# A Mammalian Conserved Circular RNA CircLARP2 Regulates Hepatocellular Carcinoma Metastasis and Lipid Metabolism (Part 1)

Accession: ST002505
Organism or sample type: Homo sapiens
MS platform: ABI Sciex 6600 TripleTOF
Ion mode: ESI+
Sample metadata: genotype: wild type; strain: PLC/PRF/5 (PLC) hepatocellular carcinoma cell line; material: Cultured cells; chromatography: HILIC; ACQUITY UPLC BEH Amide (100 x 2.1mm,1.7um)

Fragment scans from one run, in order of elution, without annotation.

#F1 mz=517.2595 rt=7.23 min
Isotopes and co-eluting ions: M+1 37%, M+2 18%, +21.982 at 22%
70.0646 | 80,
84.0843 | 161,
127.0888 | 161,
129.0991 | 642,
147.1094 | 80,
155.0802 | 80,
183.0954 | 80,
185.0955 | 402,
200.1428 | 322,
228.1266 | 161,
228.1414 | 241,
245.1270 | 161,
256.1294 | 322,
262.1237 | 161,
271.1735 | 80,
303.1779 | 80,
314.1763 | 80,
333.1833 | 241,
386.2093 | 80,
404.1957 | 80,
404.2183 | 161,
517.2629 | 1000

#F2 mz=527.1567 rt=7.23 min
70.0599 | 101,
89.0561 | 101,
120.0708 | 101,
213.1174 | 101,
295.0898 | 303,
295.1090 | 202,
323.0908 | 202,
323.1034 | 101,
330.9223 | 101,
340.1137 | 101,
365.0902 | 101,
365.1198 | 202,
380.9417 | 101,
509.1611 | 101,
509.1801 | 101,
527.1597 | 1000

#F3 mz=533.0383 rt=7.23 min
70.0635 | 172,
116.0690 | 86,
126.0454 | 86,
289.0022 | 1000,
384.2097 | 86,
401.1081 | 86,
435.7229 | 86,
484.2342 | 172,
484.2589 | 86,
484.7136 | 86,
484.7476 | 86

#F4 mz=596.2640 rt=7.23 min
70.0658 | 333,
71.0704 | 333,
86.0948 | 667,
298.0469 | 333,
339.1555 | 333,
449.9729 | 333,
468.2029 | 333,
476.0407 | 667,
476.0560 | 667,
476.0836 | 1000,
578.1012 | 1000,
578.2465 | 667,
578.2566 | 333

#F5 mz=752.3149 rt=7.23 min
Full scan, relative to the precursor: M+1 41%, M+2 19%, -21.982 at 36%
70.0670 | 22,
638.2818 | 22,
725.0843 | 22,
735.2834 | 65,
735.3063 | 22,
752.3144 | 1000

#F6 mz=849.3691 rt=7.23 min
519.0413 | 1000,
752.2643 | 1000,
752.2951 | 1000,
752.3337 | 1000,
832.3029 | 1000,
846.6792 | 1000

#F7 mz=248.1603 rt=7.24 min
43.0176 | 85,
56.0509 | 85,
84.0856 | 1000,
85.0250 | 85,
87.0479 | 85,
97.0325 | 85,
98.9773 | 85,
115.0417 | 85,
125.0927 | 85,
126.0296 | 85,
136.0559 | 85,
143.0456 | 85,
150.0245 | 171,
165.0040 | 85,
168.0395 | 85

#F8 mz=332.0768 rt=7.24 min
70.0634 | 94,
78.0341 | 47,
80.0454 | 94,
81.0329 | 47,
84.0817 | 47,
88.0379 | 47,
97.0270 | 234,
97.0768 | 47,
106.0271 | 94,
106.0358 | 94,
119.0322 | 94,
123.0485 | 1000,
136.0559 | 829,
157.0938 | 47,
178.0725 | 47,
181.0854 | 47,
181.1005 | 47,
217.1178 | 47,
232.0699 | 47,
232.0827 | 94,
232.1041 | 47

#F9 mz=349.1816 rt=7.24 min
70.0611 | 333,
96.0577 | 667,
112.0872 | 333,
129.0623 | 667,
136.0624 | 333,
137.0608 | 1000,
137.0674 | 333,
147.0804 | 333,
158.0852 | 333,
175.1165 | 667,
349.1815 | 1000

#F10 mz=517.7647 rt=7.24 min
70.0611 | 250,
129.1054 | 1000,
136.0608 | 250,
185.0821 | 500,
185.1012 | 500,
215.0995 | 500,
256.1136 | 250,
262.1350 | 250,
314.1612 | 250,
366.2025 | 250,
371.9879 | 500,
404.2238 | 250,
405.2388 | 250,
461.2657 | 250

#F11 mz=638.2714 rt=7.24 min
136.0542 | 109,
230.1110 | 109,
232.0742 | 218,
524.0410 | 218,
638.2674 | 1000

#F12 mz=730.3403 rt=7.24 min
228.1371 | 123,
317.1272 | 123,
414.1898 | 123,
501.1924 | 123,
501.2271 | 368,
501.2459 | 368,
598.2620 | 123,
611.3699 | 123,
651.3235 | 123,
712.3284 | 123,
730.3342 | 1000,
730.3494 | 608

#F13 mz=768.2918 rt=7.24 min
127.0824 | 99,
531.9908 | 197,
646.0088 | 296,
646.0302 | 197,
646.0623 | 197,
730.3532 | 99,
751.2546 | 99,
768.2971 | 1000

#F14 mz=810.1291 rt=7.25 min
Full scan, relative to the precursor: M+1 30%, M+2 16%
201.0703 | 159,
303.1313 | 727,
330.0588 | 40,
383.1059 | 79,
383.1252 | 40,
401.0967 | 40,
401.1221 | 79,
410.0136 | 79,
410.0335 | 119,
428.0222 | 313,
428.0396 | 347,
507.9695 | 40,
610.0434 | 40,
768.2776 | 40,
810.1230 | 1000

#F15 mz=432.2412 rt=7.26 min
45.0352 | 1000,
84.0418 | 500,
84.0831 | 500,
89.0574 | 1000,
119.0813 | 500,
127.0841 | 500,
129.1007 | 1000,
130.0813 | 500,
133.0810 | 500,
135.0791 | 500,
147.1128 | 1000,
171.0806 | 1000,
184.0607 | 500,
204.1285 | 500,
245.1358 | 500,
260.2071 | 1000,
262.1306 | 500

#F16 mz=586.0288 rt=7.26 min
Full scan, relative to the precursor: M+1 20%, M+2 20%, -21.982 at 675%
136.0592 | 252,
222.9080 | 336,
222.9248 | 84,
238.9729 | 168,
250.0844 | 168,
318.9366 | 336,
336.9439 | 336,
336.9697 | 84,
342.0186 | 84,
348.0612 | 84,
374.0099 | 84,
374.0371 | 168,
392.0387 | 168,
413.2096 | 84,
414.9796 | 168,
428.0310 | 252,
432.9496 | 168,
432.9701 | 252,
453.9971 | 168,
472.0083 | 1000,
568.0163 | 560,
568.0531 | 420

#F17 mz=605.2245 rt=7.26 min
120.0739 | 95,
426.9618 | 95,
450.0266 | 95,
459.1556 | 95,
587.2834 | 190,
596.7886 | 95,
605.2253 | 1000

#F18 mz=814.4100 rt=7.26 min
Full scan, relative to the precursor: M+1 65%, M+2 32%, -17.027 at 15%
543.2643 | 1000,
562.0006 | 1000,
673.2888 | 1000,
811.8159 | 1000

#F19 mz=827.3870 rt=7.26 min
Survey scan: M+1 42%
475.2071 | 500,
475.2316 | 500,
542.0662 | 500,
664.0954 | 500,
673.2997 | 500,
756.3166 | 500,
809.4154 | 500,
810.3512 | 1000,
814.3804 | 500,
814.4164 | 500,
824.7715 | 500,
824.8239 | 500

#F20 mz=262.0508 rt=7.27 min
41.0373 | 27,
44.0486 | 27,
60.0536 | 27,
69.0369 | 41,
70.0658 | 55,
76.0410 | 270,
83.0592 | 127,
84.0431 | 468,
86.0935 | 68,
88.0353 | 41,
96.0468 | 55,
97.0257 | 1000,
116.0311 | 41,
129.0687 | 41,
130.0492 | 88,
133.0599 | 78,
134.0424 | 95,
136.0379 | 41,
142.0491 | 55,
166.9556 | 41,
184.9693 | 218,
244.1007 | 41

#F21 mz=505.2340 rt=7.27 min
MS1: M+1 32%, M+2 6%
70.0670 | 201,
110.0613 | 201,
130.0476 | 201,
156.0863 | 201,
203.0699 | 201,
209.0973 | 201,
220.0889 | 402,
226.1042 | 201,
244.1182 | 201,
251.1099 | 402,
258.1462 | 201,
286.1569 | 402,
328.1775 | 201,
342.1252 | 201,
355.1677 | 201,
359.1592 | 402,
390.2129 | 402,
391.1850 | 603,
416.2115 | 402,
416.2344 | 603,
470.2058 | 402,
488.1879 | 1000

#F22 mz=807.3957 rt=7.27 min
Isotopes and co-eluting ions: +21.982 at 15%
316.1920 | 19,
326.1314 | 38,
346.0690 | 19,
359.1352 | 19,
359.1512 | 38,
449.2370 | 19,
449.2638 | 38,
546.0453 | 19,
554.2192 | 19,
557.2669 | 137,
564.0613 | 38,
685.0147 | 19,
804.5613 | 19,
807.3938 | 1000

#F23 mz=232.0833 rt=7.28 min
60.0558 | 94,
69.0310 | 94,
70.0670 | 745,
71.0716 | 263,
84.0869 | 187,
97.0326 | 263,
119.0322 | 140,
133.0875 | 94,
136.0625 | 270,
136.0723 | 94,
146.0546 | 140,
159.0674 | 94,
160.0756 | 140,
160.0863 | 140,
161.0871 | 1000,
162.0731 | 94,
174.0841 | 94,
176.1016 | 94,
186.0756 | 187,
186.0871 | 187,
204.0784 | 94,
214.0765 | 187

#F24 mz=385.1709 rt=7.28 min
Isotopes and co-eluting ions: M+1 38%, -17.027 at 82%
70.0670 | 1000,
88.0195 | 200,
99.0417 | 200,
116.0750 | 400,
127.0761 | 200,
134.0131 | 200,
134.0294 | 400,
134.0375 | 200,
136.0657 | 800,
155.0715 | 200,
155.0837 | 200,
185.0878 | 200,
198.1420 | 200,
213.0908 | 200,
231.0884 | 400,
231.1012 | 200,
270.1054 | 400,
270.1378 | 200,
288.1047 | 200,
288.1285 | 400,
385.1689 | 200

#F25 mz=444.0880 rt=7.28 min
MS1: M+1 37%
44.0477 | 99,
70.0658 | 198,
97.0270 | 296,
136.0657 | 1000,
152.0520 | 99,
169.1306 | 99,
186.0756 | 99,
197.1226 | 99,
214.0683 | 198,
232.0764 | 395,
232.0914 | 395,
310.1319 | 99,
329.1838 | 99,
444.0903 | 99

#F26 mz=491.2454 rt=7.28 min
70.0682 | 400,
129.1007 | 1000,
148.0620 | 200,
185.0821 | 200,
212.1339 | 200,
230.1409 | 200,
230.1559 | 200,
261.1577 | 400,
323.1539 | 200,
323.1817 | 200,
341.1927 | 400,
362.1801 | 200,
377.2045 | 200,
473.2395 | 200,
491.2385 | 400

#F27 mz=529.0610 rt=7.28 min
70.0623 | 114,
97.0270 | 1000,
123.0517 | 569,
156.0793 | 114,
321.1967 | 114,
386.1762 | 114,
415.0369 | 114

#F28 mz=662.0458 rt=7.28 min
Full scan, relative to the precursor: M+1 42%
311.1523 | 1000,
459.2158 | 1000,
517.2629 | 1000

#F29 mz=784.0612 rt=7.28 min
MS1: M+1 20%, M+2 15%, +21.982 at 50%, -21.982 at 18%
110.0657 | 122,
269.1225 | 122,
296.9320 | 122,
357.1779 | 122,
450.0147 | 244,
546.0453 | 244,
546.0848 | 122,
564.0646 | 1000,
684.0000 | 122,
686.0486 | 122,
686.0854 | 244,
686.1038 | 244,
734.8644 | 122

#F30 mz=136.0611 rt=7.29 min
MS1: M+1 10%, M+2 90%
92.0217 | 333,
119.0353 | 1000

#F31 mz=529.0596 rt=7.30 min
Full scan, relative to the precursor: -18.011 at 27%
97.0284 | 761,
123.0533 | 1000,
193.0364 | 47,
193.0559 | 47,
219.0769 | 47,
240.1409 | 47,
415.0341 | 140,
415.0484 | 47

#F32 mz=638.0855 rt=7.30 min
70.0599 | 100,
136.0576 | 300,
193.0520 | 200,
204.0864 | 100,
232.0807 | 300,
232.0978 | 200,
328.0910 | 100,
428.0223 | 200,
444.0725 | 200,
444.0962 | 200,
444.1111 | 100,
524.0541 | 1000,
524.0927 | 300,
524.1088 | 100,
620.0594 | 200

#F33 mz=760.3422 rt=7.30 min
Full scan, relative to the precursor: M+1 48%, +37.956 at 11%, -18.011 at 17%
136.0641 | 196,
232.0678 | 98,
232.0850 | 98,
328.0986 | 98,
332.1428 | 1000,
401.1982 | 98,
401.2207 | 196,
411.1726 | 98,
411.1954 | 196,
429.2064 | 487,
524.0380 | 196,
524.0605 | 196,
524.0895 | 98,
529.0618 | 98,
610.3040 | 196,
620.0419 | 196,
620.0769 | 392,
620.0979 | 196,
627.3343 | 196,
638.0654 | 196,
638.1079 | 196,
742.3420 | 196

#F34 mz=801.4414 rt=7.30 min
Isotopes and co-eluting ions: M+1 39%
654.3900 | 500,
667.3695 | 1000,
784.4051 | 500,
798.8716 | 500,
798.9789 | 500

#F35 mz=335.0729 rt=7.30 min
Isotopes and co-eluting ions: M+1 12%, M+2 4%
57.0347 | 16,
69.0345 | 16,
71.0514 | 16,
75.0420 | 16,
80.0530 | 16,
80.9747 | 78,
81.0329 | 159,
85.0302 | 33,
97.0284 | 33,
98.9857 | 1000,
99.0473 | 24,
109.0318 | 188,
123.0533 | 111,
127.0350 | 41,
145.0544 | 33,
155.0103 | 16,
163.0675 | 83,
173.0234 | 97,
261.0283 | 33

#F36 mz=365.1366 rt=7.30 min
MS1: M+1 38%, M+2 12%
74.0616 | 397,
86.0570 | 132,
97.0257 | 132,
98.9760 | 265,
98.9871 | 132,
114.0507 | 265,
120.0662 | 132,
132.0649 | 530,
132.0730 | 132,
142.0491 | 265,
142.0558 | 132,
144.0643 | 132,
154.0390 | 132,
156.0723 | 132,
160.0561 | 663,
160.0632 | 132,
172.0525 | 397,
188.0919 | 132,
190.0124 | 132,
216.0797 | 1000,
216.1127 | 132

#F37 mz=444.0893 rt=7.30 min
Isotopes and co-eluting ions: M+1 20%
97.0312 | 204,
123.0595 | 68,
129.1007 | 68,
136.0608 | 1000,
152.0538 | 204,
152.0659 | 204,
178.0613 | 68,
193.0403 | 68,
214.0848 | 136,
215.1450 | 68,
232.0828 | 565,
246.0894 | 68,
311.1573 | 68,
330.0768 | 68

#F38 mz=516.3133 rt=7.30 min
70.0623 | 189,
129.0991 | 95,
155.0732 | 95,
351.2222 | 189,
351.2538 | 95,
369.2342 | 189,
472.2802 | 95,
516.3174 | 1000

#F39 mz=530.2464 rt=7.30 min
70.0635 | 200,
72.0833 | 200,
97.0298 | 1000,
98.0290 | 600,
123.0533 | 600,
123.0595 | 200,
124.0576 | 400,
199.1085 | 200,
227.1026 | 400,
415.0598 | 200,
416.0281 | 200,
516.3301 | 200

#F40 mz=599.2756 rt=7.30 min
70.0705 | 1000,
136.0739 | 667,
190.0724 | 333,
264.0840 | 333,
282.1537 | 333,
408.7002 | 333,
462.2291 | 333,
490.7528 | 333,
507.1940 | 333,
577.2906 | 333,
581.2206 | 333

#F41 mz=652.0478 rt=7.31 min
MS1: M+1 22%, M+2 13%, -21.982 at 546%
84.0818 | 24,
112.0546 | 48,
129.1023 | 24,
186.0814 | 24,
201.0763 | 24,
222.9164 | 24,
231.0564 | 24,
248.0774 | 48,
248.1040 | 24,
270.1216 | 24,
306.0401 | 24,
306.0597 | 24,
327.9994 | 24,
328.0273 | 24,
346.0377 | 72,
347.0265 | 24,
350.9853 | 24,
368.9966 | 24,
426.9880 | 48,
448.9690 | 1000,
501.0479 | 120,
652.0555 | 343

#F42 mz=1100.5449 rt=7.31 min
448.9631 | 70,
652.0484 | 70,
1100.5389 | 1000

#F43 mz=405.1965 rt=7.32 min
41.0400 | 15,
69.0322 | 15,
84.0831 | 19,
97.0270 | 1000,
101.1081 | 11,
102.0542 | 86,
112.0442 | 11,
113.0355 | 44,
129.0991 | 73,
130.0492 | 27,
130.0829 | 36,
136.0641 | 11,
147.1128 | 49,
176.9941 | 15,
178.9569 | 15,
209.0587 | 15,
227.0603 | 19,
240.1322 | 15,
258.1462 | 42,
258.1598 | 32,
276.1598 | 15,
387.1931 | 19

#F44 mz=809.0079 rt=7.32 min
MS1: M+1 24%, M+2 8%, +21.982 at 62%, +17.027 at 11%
97.0312 | 344,
176.9885 | 22,
209.0567 | 22,
227.0624 | 43,
274.9678 | 72,
292.9886 | 79,
307.0291 | 88,
325.0412 | 32,
354.9268 | 22,
354.9532 | 22,
372.9346 | 22,
372.9563 | 22,
403.7495 | 22,
405.0127 | 1000,
426.9909 | 22,
483.0167 | 22,
484.9828 | 269,
501.0070 | 22,
501.0291 | 32,
501.0542 | 32,
711.0316 | 32,
809.0118 | 251

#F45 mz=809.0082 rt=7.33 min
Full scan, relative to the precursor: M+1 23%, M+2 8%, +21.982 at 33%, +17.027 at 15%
97.0284 | 369,
136.0658 | 23,
176.9866 | 23,
209.0486 | 34,
227.0730 | 46,
274.9725 | 129,
292.9790 | 106,
307.0390 | 139,
325.0234 | 34,
354.9453 | 23,
372.9400 | 34,
387.0161 | 23,
405.0127 | 1000,
428.0223 | 34,
428.0456 | 23,
484.9643 | 325,
501.0322 | 123,
524.0638 | 46,
696.9680 | 34,
711.0167 | 34,
711.0804 | 34,
808.9998 | 254

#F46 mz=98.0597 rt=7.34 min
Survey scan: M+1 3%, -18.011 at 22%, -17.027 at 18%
42.0417 | 1000,
53.0395 | 1000,
98.0624 | 500

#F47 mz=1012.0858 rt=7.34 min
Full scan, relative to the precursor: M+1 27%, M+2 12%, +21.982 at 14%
97.0299 | 19,
138.0531 | 19,
144.0677 | 13,
168.0742 | 19,
186.0815 | 37,
204.0865 | 1000,
405.0016 | 72,
484.9677 | 25,
485.0203 | 13,
606.1975 | 13,
608.0846 | 264,
678.9565 | 13,
696.9869 | 13,
806.4842 | 13,
809.0162 | 716

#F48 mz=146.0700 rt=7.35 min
58.9923 | 1000,
100.0189 | 1000

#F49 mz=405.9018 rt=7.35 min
57.0655 | 38,
69.0311 | 38,
70.0635 | 38,
84.0793 | 77,
85.0821 | 38,
97.0285 | 594,
98.0304 | 1000,
102.0500 | 38,
112.0368 | 38,
113.0281 | 77,
113.0460 | 38,
114.0387 | 115,
129.1008 | 115,
130.0846 | 77,
130.1038 | 38,
131.1027 | 38,
136.0544 | 38,
147.1078 | 38,
148.1117 | 38,
178.9551 | 38,
194.1059 | 38,
210.0516 | 38

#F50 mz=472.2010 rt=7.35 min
70.0647 | 400,
116.0660 | 200,
127.0842 | 200,
129.0928 | 400,
129.1024 | 400,
155.0821 | 400,
167.0810 | 200,
178.0764 | 400,
200.9370 | 400,
240.1258 | 200,
242.1158 | 400,
249.0457 | 400,
339.1014 | 200,
339.1118 | 200,
347.0267 | 200,
357.1410 | 1000

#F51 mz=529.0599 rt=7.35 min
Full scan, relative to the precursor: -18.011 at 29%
97.0243 | 1000,
123.0533 | 843,
123.0658 | 506,
129.0992 | 169,
178.0708 | 337,
193.0560 | 337,
415.0229 | 169,
415.0343 | 169,
415.0544 | 169

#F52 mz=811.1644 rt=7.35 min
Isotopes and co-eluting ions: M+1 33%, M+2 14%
96.0372 | 15,
97.0271 | 61,
97.0354 | 45,
99.0319 | 30,
138.0548 | 87,
144.0644 | 45,
168.0742 | 61,
186.0738 | 176,
204.0845 | 1000,
294.9886 | 30,
307.0145 | 30,
307.0391 | 30,
405.0072 | 85,
406.0005 | 30,
406.9892 | 30,
407.0091 | 45,
407.0261 | 30,
407.1678 | 76,
407.1877 | 45,
485.9863 | 30,
486.9874 | 45,
608.1088 | 30

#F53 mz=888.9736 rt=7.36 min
97.0271 | 151,
97.0354 | 151,
204.0864 | 151,
372.9591 | 151,
404.1563 | 151,
405.0099 | 453,
484.9303 | 302,
484.9737 | 1000,
484.9953 | 604,
485.0077 | 151,
564.9462 | 151,
778.0778 | 151,
816.0738 | 302,
854.1828 | 151,
870.9301 | 151,
888.9625 | 302,
888.9792 | 453

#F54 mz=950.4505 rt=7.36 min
343.2308 | 163,
426.9997 | 81,
544.9231 | 81,
546.0061 | 81,
550.2633 | 81,
630.0686 | 81,
664.0739 | 81,
664.1608 | 81,
831.0308 | 163,
854.3799 | 81,
863.3865 | 81,
863.4443 | 81,
863.8986 | 81,
912.8855 | 81,
933.3917 | 81,
950.4526 | 1000

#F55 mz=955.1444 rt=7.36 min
136.0609 | 83,
204.0764 | 28,
346.9794 | 55,
348.0666 | 1000,
448.9930 | 55,
551.1108 | 55,
551.1404 | 55,
551.1636 | 55,
608.0601 | 28,
630.8448 | 28,
630.8660 | 83,
630.9048 | 55,
752.0063 | 28,
752.0410 | 55,
752.0757 | 138,
752.0950 | 55,
752.1219 | 28,
826.4636 | 28,
868.7791 | 28

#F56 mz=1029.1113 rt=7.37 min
186.0661 | 35,
204.0824 | 613,
405.0240 | 35,
485.0170 | 35,
608.0705 | 453,
688.0156 | 35,
696.9608 | 35,
711.0618 | 35,
808.9919 | 1000,
809.8635 | 35,
1012.0220 | 70,
1012.0801 | 197,
1012.1472 | 70,
1029.0986 | 70

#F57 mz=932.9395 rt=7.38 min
186.0661 | 147,
204.0804 | 295,
329.0131 | 147,
416.9057 | 147,
426.9910 | 589,
528.9326 | 895,
528.9746 | 589,
608.8643 | 147,
608.9301 | 147,
811.0396 | 147,
859.3695 | 147,
888.4514 | 147,
932.9452 | 1000

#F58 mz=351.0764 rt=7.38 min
97.0244 | 333,
136.0577 | 667,
137.0643 | 1000,
138.0582 | 333,
204.0264 | 333

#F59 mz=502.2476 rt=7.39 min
70.0659 | 1000,
97.0216 | 333,
110.0732 | 333,
129.1008 | 1000,
184.0667 | 333,
240.1455 | 667,
264.0341 | 333,
287.1089 | 333,
360.0550 | 333,
369.1752 | 667,
374.1789 | 333,
502.2508 | 1000

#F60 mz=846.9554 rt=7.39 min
442.9455 | 804,
618.9374 | 201,
716.8672 | 201,
846.9583 | 1000

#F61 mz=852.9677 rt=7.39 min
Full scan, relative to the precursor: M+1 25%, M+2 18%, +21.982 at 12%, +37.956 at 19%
204.0786 | 100,
204.0866 | 67,
205.0836 | 33,
401.1705 | 33,
426.9536 | 33,
427.0117 | 67,
447.2264 | 33,
448.9695 | 1000,
489.1173 | 67,
490.1029 | 33,
528.9363 | 251,
755.0003 | 33

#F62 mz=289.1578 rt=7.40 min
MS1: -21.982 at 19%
70.0624 | 1000

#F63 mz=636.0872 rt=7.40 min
136.0561 | 1000,
141.0995 | 400,
186.0682 | 600,
186.0874 | 400,
204.0786 | 400,
289.0336 | 200,
310.1595 | 200,
387.0055 | 200,
428.0345 | 400,
428.0548 | 200,
483.0141 | 200,
524.0547 | 400,
524.0643 | 200,
612.3476 | 200,
618.2768 | 200,
636.0869 | 200
